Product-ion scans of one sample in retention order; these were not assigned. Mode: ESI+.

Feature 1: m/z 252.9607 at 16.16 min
91.9552 14
105.0032 13
105.0664 12
111.9927 12
145.0694 12
146.0170 12
146.0953 28
157.0012 11
165.0331 11
165.9719 12
191.0228 14
192.0984 20
198.9339 53
200.9230 12
206.1181 17
208.9235 13
210.0200 11
216.9366 51
224.9528 14
226.0666 11
227.9465 12
228.0546 14
234.9496 100
234.9907 13
235.9481 18
237.0405 12
237.7482 11
252.9592 18

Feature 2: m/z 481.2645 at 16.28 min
110.0691 14
126.0792 14
164.0151 16
173.0597 19
193.9844 21
205.0952 16
229.1169 13
250.9505 17
313.0093 16
314.8378 15
315.7240 18
316.1128 20
336.1662 18
373.2246 27
380.1558 14
397.2514 14
399.8237 14
400.8582 21
416.1132 15
426.7919 15
444.2154 13
446.9353 18
449.8363 17
454.8945 13
459.0048 15
475.1974 21
476.4959 21
481.2620 100

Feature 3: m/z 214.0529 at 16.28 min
88.9556 46
90.9396 41
97.9571 31
115.9771 33
124.9737 39
125.9665 44
125.9869 35
134.9765 33
142.9811 33
144.0821 100
145.9467 42
150.9633 44
155.9772 35
156.0766 31
160.0137 32
161.0390 48
161.9538 48
163.9616 41
165.0123 33
171.0852 37
173.9660 39
185.0393 34
193.0037 44
194.9189 38
196.9172 32
202.9395 46
208.0302 44
214.0541 61

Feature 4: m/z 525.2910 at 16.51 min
120.0840 24
128.9853 19
129.1082 26
141.9135 25
145.1006 23
169.0913 18
184.1023 19
213.1264 17
222.0930 21
226.0756 21
251.0708 24
253.1640 25
254.0571 19
280.1250 17
291.1576 26
291.8977 20
336.0030 17
349.9294 19
364.8979 27
371.1310 21
428.8246 19
437.1619 17
462.8351 26
480.6889 24
488.9859 18
502.2126 22
519.1981 24
525.2849 100

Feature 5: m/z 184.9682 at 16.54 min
51.9758 32
97.0444 33
97.9534 72
98.9577 30
99.9353 29
101.9430 32
106.9582 36
114.9528 29
115.9646 71
127.9643 34
128.9853 38
133.9787 100
138.9710 51
139.0031 34
142.1173 29
142.9244 29
143.9962 29
144.9857 29
152.9429 31
157.9907 33
158.0107 34
159.9764 39
163.9595 36
166.0467 62
166.0694 32
174.9809 30
182.9011 31
183.1136 30

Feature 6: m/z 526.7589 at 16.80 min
109.9546 67
147.1172 59
183.1189 59
184.0403 71
211.0703 60
273.1304 67
313.0980 57
322.1844 69
327.1431 59
327.1718 65
356.1614 68
370.3537 85
397.2088 59
401.6677 92
405.0382 69
415.6681 72
425.1595 61
428.7340 64
443.1274 64
446.6715 57
448.9185 79
450.1031 99
452.1895 71
461.2452 57
478.2419 72
487.1584 57
494.1882 100
503.2782 61

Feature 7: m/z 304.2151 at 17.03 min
94.9752 49
98.9815 48
107.0488 64
125.0947 72
133.1076 59
145.1007 62
156.0597 49
162.0252 52
162.0935 55
170.9427 67
185.8929 51
187.0442 64
191.9080 62
192.0760 71
197.0490 59
233.8979 56
234.9479 54
235.9704 84
243.0481 70
245.1358 49
253.8735 100
254.9169 54
260.9205 70
261.9718 64
270.9071 71
278.0093 77
279.9156 54
280.9879 80

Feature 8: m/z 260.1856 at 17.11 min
142.0912 26
144.0152 29
144.1107 28
146.0651 32
151.0356 29
164.9607 28
170.0390 34
176.9374 25
188.0598 31
193.0306 34
198.9094 25
198.9340 32
199.0356 27
201.1124 50
203.0051 27
208.9236 25
213.1119 25
223.8954 29
226.9316 24
228.9369 40
232.9620 32
234.9476 92
237.9537 29
238.9885 31
252.9585 26
254.9643 25
255.9432 25
260.1852 100

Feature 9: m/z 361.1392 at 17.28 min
116.0696 45
138.0529 78
172.0754 40
184.1105 50
199.1817 45
204.0549 44
214.1059 46
221.1074 42
226.1356 43
227.1234 50
229.0394 85
240.0750 42
242.1082 48
243.0171 50
255.1138 54
256.0929 40
273.1256 75
275.1190 48
281.9786 42
308.9042 95
312.9082 41
332.9157 43
333.1439 46
333.9796 42
340.9638 44
343.1972 43
343.3841 42
361.1394 100

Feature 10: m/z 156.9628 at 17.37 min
96.9953 28
97.9573 40
97.9731 45
105.0277 24
106.9911 41
113.9392 22
115.9671 32
116.9753 34
117.9499 33
124.9754 100
127.9755 43
131.9903 37
132.0383 45
132.9974 46
133.9769 34
134.9699 38
141.9608 24
142.9826 42
143.9985 28
146.0146 40
148.9729 23
152.9600 20
153.9947 19
155.0105 30

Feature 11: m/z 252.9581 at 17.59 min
97.9789 22
105.0358 25
128.9942 28
152.0563 27
168.0069 23
168.9177 24
174.8670 23
176.0338 23
180.9163 22
195.9004 27
198.9299 65
199.9567 24
206.9335 22
213.9282 24
214.9153 26
216.9430 58
217.9365 26
220.0381 25
228.0381 25
229.0481 25
234.9491 100
235.1949 22
235.9479 92
236.9408 29
238.1686 25
245.9518 22
251.1683 26
252.9577 61

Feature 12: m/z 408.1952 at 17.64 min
104.0439 35
116.0247 37
120.0776 36
139.0877 35
148.0402 34
180.1045 31
180.1285 31
184.0757 35
229.0974 55
235.1314 28
242.8965 35
248.1119 24
287.2086 34
295.9892 35
300.8911 27
311.1418 100
343.0345 27
344.0149 38
345.1443 34
365.9439 30
368.8787 29
370.8864 37
373.1185 34
376.3866 59
377.1442 27
386.4093 33
388.8710 27
408.1912 29

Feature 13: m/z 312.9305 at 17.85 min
105.0298 38
109.9004 47
136.9337 31
170.0364 40
185.9090 39
206.9394 38
212.0305 40
214.9242 33
217.1337 34
232.9074 49
235.8114 42
237.8740 34
257.9034 42
257.9289 44
258.8958 54
259.8925 38
260.9170 69
270.9658 35
271.9060 31
272.8872 44
273.0186 42
276.9100 100
277.8961 33
278.9078 35
281.9217 45
294.9184 81
303.1818 39
312.9274 58

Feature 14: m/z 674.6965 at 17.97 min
174.0583 20
197.1328 24
226.0968 26
293.1534 21
315.1565 21
341.1696 20
350.1530 22
386.2254 19
451.3025 24
456.0461 20
480.8725 19
494.3567 26
512.2445 24
524.7684 21
531.9535 19
535.2101 22
549.5611 27
579.8618 29
581.7595 20
590.7386 30
593.2593 23
610.7200 21
610.8723 23
615.0076 20
641.8893 28
649.7523 25
672.3229 23
674.6899 100

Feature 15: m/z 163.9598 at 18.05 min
82.0638 38
98.9588 29
107.9601 30
110.9725 33
116.9324 29
124.0472 29
124.9729 41
128.0454 28
133.9776 100
134.1489 14
134.9400 8
142.9830 47
143.0743 27
151.0358 28
152.0639 11
154.0195 36
154.0392 36
158.1157 35
160.0594 34
162.1188 32

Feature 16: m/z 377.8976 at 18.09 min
155.0798 33
159.1097 41
172.9580 32
184.0672 42
194.0845 36
203.0560 35
215.0757 38
275.8581 49
296.1151 43
299.9014 53
302.0229 32
309.1066 39
314.8772 32
315.9154 46
321.3781 34
329.8712 40
330.3951 39
331.1108 35
332.1395 38
334.8229 41
336.7650 43
356.1800 34
356.8859 32
357.1113 32
361.0375 38
373.8864 42
376.0927 36
376.1968 100

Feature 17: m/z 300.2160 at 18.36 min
118.9472 88
136.0603 46
137.0479 90
176.9322 82
178.9614 74
189.1277 94
198.9573 90
201.0269 78
204.9336 56
212.9147 48
215.0323 62
216.9727 68
217.9991 58
230.9317 90
231.0571 88
235.9338 82
249.0603 74
250.9387 66
252.9334 100
254.9011 82
266.2114 80
266.9419 86
273.8870 90
274.9015 64
274.9246 70
288.1088 88
291.7315 54
295.1822 66

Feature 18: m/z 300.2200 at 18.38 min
114.0560 92
127.9621 73
147.9771 78
153.0585 81
153.0929 59
192.0677 77
196.9317 59
198.9964 92
211.0588 56
215.1488 52
218.9042 61
224.1752 66
233.9404 92
234.8994 55
252.9238 58
253.2433 100
254.9041 69
255.8797 61
255.9719 56
260.9300 55
261.0810 56
266.9418 56
268.0703 78
268.9403 55
269.9129 97
283.1819 56
296.8687 55
298.2201 55

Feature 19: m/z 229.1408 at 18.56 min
123.9652 24
130.9599 26
138.9610 28
140.9629 28
148.9075 29
156.0174 46
156.9178 28
157.9832 38
160.0569 41
161.0345 43
164.9260 25
169.0242 48
174.9864 35
183.9514 40
184.0971 31
186.9572 36
186.9762 31
187.0714 40
194.9084 23
194.9389 38
201.9471 31
206.9710 16
207.9362 42
212.9060 32
213.9227 25
214.9497 39
222.8851 27
229.1384 100

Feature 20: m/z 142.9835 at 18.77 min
94.0627 5
102.0093 26
102.0475 31
103.9535 31
106.9638 100
115.9686 51
116.9393 40
116.9925 12
117.0958 17
118.9384 37
120.0709 34
121.9670 44
124.9724 48
133.9777 57
136.1322 18

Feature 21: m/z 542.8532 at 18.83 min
199.1819 27
236.1693 29
283.0753 27
393.8323 27
406.4970 39
413.9031 29
420.8375 32
428.8464 47
441.1757 43
446.8680 45
448.8512 31
464.8531 35
466.8746 32
468.0225 27
474.9480 27
480.4791 34
498.4925 100
499.1480 30
505.4584 31
506.4782 32
507.4983 30
508.4960 38
510.0152 32
510.3745 31
514.3082 31
517.0085 34
532.6834 36
539.1879 29

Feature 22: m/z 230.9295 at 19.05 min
91.0498 29
98.9973 42
132.9585 18
134.9376 42
137.1246 33
138.9656 28
142.0154 33
145.0432 16
148.9729 29
165.0153 21
169.9224 19
178.9152 28
184.9397 34
186.0908 33
186.9163 25
191.9289 39
194.9027 32
194.9888 47
200.9450 32
201.0155 22
204.9363 42
210.9808 23
214.9463 38
216.9814 22
221.9153 38
221.9390 21
228.9189 23
229.1295 100

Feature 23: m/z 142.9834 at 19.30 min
103.9565 66
116.9624 38
121.9691 100
133.9784 46

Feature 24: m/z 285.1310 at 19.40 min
152.0688 13
174.9303 34
178.8895 30
206.8823 46
216.9406 33
221.9183 36
224.8874 38
227.9213 51
233.8918 35
234.9591 46
235.9826 47
244.9521 26
247.8581 17
252.0423 51
254.9264 57
258.9232 31
260.9144 51
261.0553 26
262.9156 18
265.0673 32
267.9141 39
269.1360 23
269.8803 40
269.9207 100
275.9442 40
277.9230 51
278.9516 35
285.1288 98

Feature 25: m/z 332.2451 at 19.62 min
88.8640 44
110.0027 32
148.0497 34
170.9011 30
179.0492 43
198.9348 37
210.1816 31
213.1062 32
224.9680 35
229.1658 48
232.9106 31
233.8949 44
251.1371 35
252.9428 32
258.1048 49
260.9012 43
261.9139 62
269.1328 36
269.9130 48
272.8907 40
273.0944 38
274.0120 33
299.9096 100
307.9335 42
308.9113 43
309.9571 35
329.1280 32
332.2402 81

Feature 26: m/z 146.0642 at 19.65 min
64.9652 19
103.9343 28
103.9534 26
106.9624 46
107.0447 29
115.9711 31
121.9628 24
123.9608 24
125.9636 31
126.9676 36
129.0260 26
130.0085 54
131.9562 50
133.9601 20
133.9789 100
142.9843 37
143.9843 38

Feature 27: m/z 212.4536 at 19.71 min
97.9613 23
115.9688 47
124.9741 86
132.8988 24
133.9775 100
140.9840 24
141.9348 28
142.9840 49
143.9937 28
146.0627 26
146.9146 35
150.9599 37
157.9468 28
158.9894 28
160.0668 29
161.9567 24
163.9596 57
164.9156 24
171.9423 31
172.9659 46
182.9413 30
188.9689 26
190.0640 31
190.9888 30
195.9200 25
198.9655 26
200.9478 37
207.1425 25

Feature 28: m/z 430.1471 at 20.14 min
87.0124 36
214.0514 70
243.1006 61
244.8741 67
248.8951 63
272.8806 86
308.9005 61
314.8879 56
329.1566 34
334.8922 64
348.1462 36
355.3924 84
357.9047 52
359.1359 100
368.1909 47
368.8628 39
373.9441 75
378.8241 61
378.8860 56
386.8935 81
387.9189 84
388.1578 64
390.3508 55
390.8578 72
391.4280 73
399.9121 63
404.1902 44
414.8333 72

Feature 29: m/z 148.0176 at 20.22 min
88.9615 41
105.9570 44
109.1056 11
110.9683 37
123.9646 68
128.1489 13
130.0049 100
133.9785 45
140.0554 44
146.1205 37

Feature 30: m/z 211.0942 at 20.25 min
88.9466 39
105.0748 45
106.9625 45
115.9691 43
124.9703 47
127.9420 45
128.9968 33
133.9778 100
134.9771 35
139.0104 48
142.9803 47
144.9931 50
152.9556 36
154.0345 40
157.0127 33
157.9459 54
157.9784 50
163.9623 50
168.0022 38
168.9692 68
170.9699 35
172.9427 36
172.9663 44
174.9832 33
193.0337 39
194.9133 46
194.9669 39
208.0225 41

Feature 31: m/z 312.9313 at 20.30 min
163.8784 24
189.0705 23
192.9067 28
195.0919 30
197.0521 21
205.9314 25
206.9256 29
209.0462 31
212.9179 29
215.8878 30
227.0527 35
229.0638 25
244.1471 21
245.0713 35
252.9211 31
254.9236 33
258.8976 35
263.0741 25
276.9091 23
287.1414 24
290.9005 36
291.9561 24
294.9163 100
295.9148 29
295.9518 24
296.9240 22
308.9082 25
311.0894 25

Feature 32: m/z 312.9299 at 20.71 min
63.0072 26
155.9181 22
162.0226 19
194.0238 24
200.8606 20
212.0973 23
225.1022 20
226.1147 26
241.1268 20
242.9861 24
250.9323 19
255.1020 47
258.8990 37
259.8872 22
262.1166 29
267.0978 20
269.9195 28
270.1188 24
276.9062 23
277.9173 24
287.9906 25
294.9196 100
295.9205 20
296.9138 27
297.1242 33
297.2629 31
298.1172 22
309.9781 30

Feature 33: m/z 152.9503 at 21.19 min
110.0090 54
110.9704 45
116.9281 40
118.9234 37
119.0470 47
120.9639 26
131.0040 45
134.9432 100
146.9896 28
152.9497 75

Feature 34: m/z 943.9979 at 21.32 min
109.0268 100
132.1070 60
201.1313 79
334.1943 95
335.1947 71
342.1989 65
365.1492 62
404.1029 60
430.7255 62
450.3020 59
460.2427 63
515.2509 73
551.3247 76
623.3053 79
628.2996 78
693.3301 65
719.3298 60
737.9872 89
746.4327 67
749.3964 62
760.3558 68
811.3028 75
814.2734 56
821.6038 68
843.4053 54
873.9366 83
922.4900 63
934.9672 57

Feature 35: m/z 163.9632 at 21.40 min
97.9515 58
101.0816 23
104.9565 34
115.9689 100
116.9324 32
117.0722 55
120.0732 34
120.9595 48
124.9759 52
125.0502 57
128.0454 47
133.9815 58
134.9418 54
137.0455 56
138.9985 52
141.0408 22
142.9796 51
143.9796 60
144.0416 14
144.9978 39
149.0618 62
151.0187 41
154.9538 58
157.9583 28
159.0197 25

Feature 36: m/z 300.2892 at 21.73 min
163.1461 65
168.9934 48
169.1796 52
193.9354 49
194.9075 100
198.9659 68
225.9057 70
227.1807 59
232.9261 55
232.9534 49
239.2473 45
243.9266 68
247.0920 66
250.9957 61
252.9021 45
256.9659 49
264.2699 89
265.2749 51
266.9325 48
266.9617 46
266.9910 61
267.9471 48
270.9205 56
278.9354 45
280.2887 55
282.2851 91
283.2675 61
290.1548 46

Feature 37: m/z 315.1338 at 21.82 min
149.9503 47
150.0915 41
158.9670 43
181.9317 46
184.0913 41
186.0992 42
192.9120 46
194.9124 47
195.1611 47
196.8314 41
212.0977 43
213.1005 49
214.1089 47
227.1174 100
228.1125 41
249.9097 44
255.1140 61
258.9265 43
261.9075 44
269.1215 71
276.9118 75
276.9168 64
278.9069 44
287.1415 80
293.9127 43
294.9218 77
297.1274 67
312.9293 42

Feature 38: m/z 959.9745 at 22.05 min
183.1433 14
197.1440 18
214.0974 23
233.0625 15
286.1614 15
313.2884 14
327.1794 14
353.2669 14
365.2176 14
399.2330 20
503.8009 18
531.3117 14
544.3110 14
560.2926 14
578.3498 15
712.9071 14
764.3636 15
776.3620 18
786.8801 16
788.6660 13
819.3482 23
851.6486 17
872.5792 15
874.1246 14
885.4133 14
911.4528 18
958.0299 19
959.9610 100

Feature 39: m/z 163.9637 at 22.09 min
96.9916 15
97.9595 41
101.0377 37
105.0300 40
106.9625 35
109.0144 58
110.0382 43
116.9304 21
124.9750 82
128.0433 44
128.1220 44
133.9770 100
137.0503 51
139.1042 14
142.9811 45
144.0465 45
154.9069 26

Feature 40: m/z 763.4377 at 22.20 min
120.0841 50
135.1203 34
136.0696 39
141.1022 45
155.0751 40
155.1023 42
184.0752 100
229.0936 35
340.1860 42
370.0862 63
373.2834 49
443.7685 45
445.2065 42
487.2554 37
552.7681 38
553.3012 43
560.7396 40
582.2343 39
585.0831 43
597.3054 47
610.4153 35
627.7761 48
644.8449 40
681.3501 35
682.2483 38
688.6830 39
737.3658 34
744.0765 48

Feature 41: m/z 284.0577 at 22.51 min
113.0411 17
145.1222 25
147.9384 12
182.9253 31
188.0217 11
191.9933 30
193.1882 33
194.0791 31
196.0621 39
206.8823 49
217.0312 27
218.8924 34
219.8909 25
226.9299 28
230.0878 31
232.8984 22
234.9421 25
240.0556 28
242.0416 31
244.9388 35
251.9191 33
263.9386 22
266.2697 28
267.9727 29
269.9162 38
272.9071 35
278.9316 28
284.0542 100

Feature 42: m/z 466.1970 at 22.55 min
167.1242 19
199.0890 18
216.8877 16
265.0921 22
269.8279 16
273.0943 21
284.1169 18
286.1207 21
300.1254 18
328.0429 22
344.1472 16
356.8823 26
359.8750 24
360.1693 17
360.4146 18
370.8897 17
390.1978 18
399.8725 22
406.1596 16
407.1822 18
408.1859 19
410.8256 17
426.0210 18
428.8576 18
431.9723 21
437.5113 20
450.2425 22
466.1946 100

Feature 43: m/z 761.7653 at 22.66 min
184.0702 100
199.1087 29
238.1379 31
542.3361 22
553.4601 26
579.7083 34
586.4882 10
616.7740 20
621.4743 24
634.7151 32
660.7770 11
674.4020 14
699.0800 30
707.3956 20
725.3897 19
725.9683 9
730.6315 17
746.1062 18
756.8774 20
758.2993 14
758.3552 11
759.2973 13

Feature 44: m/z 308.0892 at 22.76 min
128.0587 27
130.0579 31
158.9731 99
160.9697 100
162.9755 30
164.0587 27
169.9041 43
216.9403 29
234.8931 35
240.0563 32
241.9703 41
242.0692 37
242.9084 33
243.0417 38
243.8918 49
243.9384 48
244.1776 30
245.1137 30
248.9328 45
254.8658 27
260.9137 45
263.1250 36
267.9334 41
268.1124 41
277.0284 34
279.0311 27
287.1473 29
290.8997 45

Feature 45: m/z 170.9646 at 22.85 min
66.0338 17
88.9786 30
89.9585 33
106.9585 53
110.9706 31
111.0481 10
116.9314 38
117.9302 32
130.0081 100
130.0356 49
130.9624 32
131.0033 56
131.0898 6
132.0067 28
133.0092 37
134.9440 47
145.9741 39
148.0234 40
152.9483 42
152.9678 42
153.1252 57
162.0128 33

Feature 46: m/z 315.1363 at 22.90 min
95.0781 29
120.1583 27
157.0974 29
195.8926 30
206.9942 27
207.0514 30
210.0984 28
211.0923 39
226.1060 30
227.1148 34
235.9433 28
236.1143 31
240.0897 80
258.8925 30
269.1430 27
276.9019 55
276.9263 65
278.9033 46
283.8487 28
291.9188 36
293.0648 28
294.9178 100
296.9240 36
297.1257 26
298.1279 30
306.9925 33
312.9256 26
313.2113 26

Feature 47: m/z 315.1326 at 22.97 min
161.9873 39
172.0651 32
177.0328 38
186.8839 45
186.9219 35
212.0846 37
212.9148 49
226.0939 33
239.0810 36
239.1026 41
240.0835 91
248.8973 45
255.1062 100
256.1248 31
256.9019 36
258.9009 44
260.9077 37
263.9195 41
268.8916 38
276.9074 34
277.9132 32
280.1120 39
292.0068 54
294.9156 35
294.9196 39
297.1257 66
300.1223 36
313.0948 39

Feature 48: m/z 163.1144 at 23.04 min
45.0377 64
97.9555 33
101.0357 75
106.9625 97
110.0394 74
119.0492 95
122.0160 69
128.0567 82
128.0725 72
128.9945 33
133.1100 56
133.9843 62
134.1790 20
134.8963 61
135.0811 30
137.0387 92
141.0008 61
141.0764 93
142.9555 69
142.9817 79
149.0678 77
152.0174 74
152.9899 100
159.0173 59

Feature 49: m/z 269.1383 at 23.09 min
119.9469 40
137.0689 54
137.9573 62
141.9966 57
162.9352 46
166.9625 72
174.9869 65
177.9123 68
179.9844 51
192.9783 57
197.1301 71
201.8850 59
202.9629 100
209.1107 65
210.9637 66
212.9177 71
217.0285 59
217.1134 76
218.9897 63
227.0966 68
230.9303 76
232.9259 38
236.9490 53
237.1388 59
240.0906 65
242.0294 82
249.1277 49
252.0835 44

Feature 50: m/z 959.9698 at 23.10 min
51.0539 11
131.0556 17
204.0835 15
243.1476 13
245.1267 13
259.1251 14
286.1346 16
342.1880 14
380.2039 16
395.2027 17
423.3744 19
424.4594 10
429.2619 12
453.0533 18
544.3066 12
586.7441 15
693.2990 13
722.6404 14
783.1866 15
858.6208 22
872.9320 21
891.1149 16
892.6708 13
899.6830 12
932.1060 16
947.6143 12
957.9996 14
959.9698 100

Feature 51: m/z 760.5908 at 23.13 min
83.1086 4
184.0806 100
250.0867 22
268.0486 4
319.1308 26
467.3271 35
495.2032 26
504.3204 12
527.8175 25
564.7701 27
565.2758 21
566.1224 46
572.1089 13
575.7914 32
605.8278 43
614.8126 32
625.2300 24
626.2896 19
630.7162 6
634.2769 8
634.7427 19
648.4272 17
687.8143 15
713.0262 23
722.8724 11
757.5972 17
758.6211 22
760.5922 38

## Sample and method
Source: Mus musculus
MS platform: maXis
Run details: material: brain
Title: Autism MIA mouse model 20140808
